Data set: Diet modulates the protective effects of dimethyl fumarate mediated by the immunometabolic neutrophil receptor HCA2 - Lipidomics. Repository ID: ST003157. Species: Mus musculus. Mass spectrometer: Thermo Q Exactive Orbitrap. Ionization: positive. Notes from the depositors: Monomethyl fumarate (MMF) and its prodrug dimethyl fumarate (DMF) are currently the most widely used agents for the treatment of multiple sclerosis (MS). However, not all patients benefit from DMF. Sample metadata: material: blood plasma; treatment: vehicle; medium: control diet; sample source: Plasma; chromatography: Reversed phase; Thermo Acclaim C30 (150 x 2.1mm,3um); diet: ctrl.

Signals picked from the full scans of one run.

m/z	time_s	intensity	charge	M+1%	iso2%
1654.217	708	7.1e5	1	136	-
813.722	708	6.8e5	-	-	-
1563.158	708	6.5e5	1	144	89
847.100	708	6.0e5	-	-	-
1585.143	708	3.8e5	-	-	-
797.655	711	4.9e6	1	53	-
1008.706	711	1.7e6	1	54	-
919.575	711	1.7e6	1	65	-
1629.193	711	1.0e6	1	95	-
820.521	711	1.0e6	-	-	-
916.599	711	9.0e5	1	57	-
819.639	711	8.3e5	-	-	-
871.665	711	7.8e5	1	66	-
865.574	711	5.8e5	-	-	-
1194.388	711	5.4e5	2	98	-
790.612	714	7.2e6	1	50	14
816.588	714	3.4e6	1	50	-
613.556	714	2.1e6	1	44	-
1554.184	714	1.4e6	1	112	-
892.558	714	1.2e6	-	-	-
1532.201	714	1.0e6	1	123	54
1106.550	714	5.9e5	-	-	-
1607.218	714	5.1e5	-	-	-
1613.237	714	3.4e5	-	-	-
961.550	714	3.1e5	-	-	-
960.546	714	3.0e5	-	-	-
987.565	714	2.1e5	-	-	-
1580.199	717	1.6e6	1	87	56
1558.216	717	1.4e6	1	82	-
848.652	717	1.1e6	-	-	-
1038.562	717	9.6e5	1	57	-
764.618	717	9.5e5	1	55	-
829.605	717	8.0e5	1	47	-
884.575	717	4.8e5	1	51	-
1528.165	717	3.9e5	-	-	-
887.630	717	3.4e5	-	-	-
1174.541	717	3.1e5	-	-	-
1028.534	717	2.8e5	-	-	-
1242.395	717	2.0e5	-	-	-
872.653	720	1.6e6	1	60	-
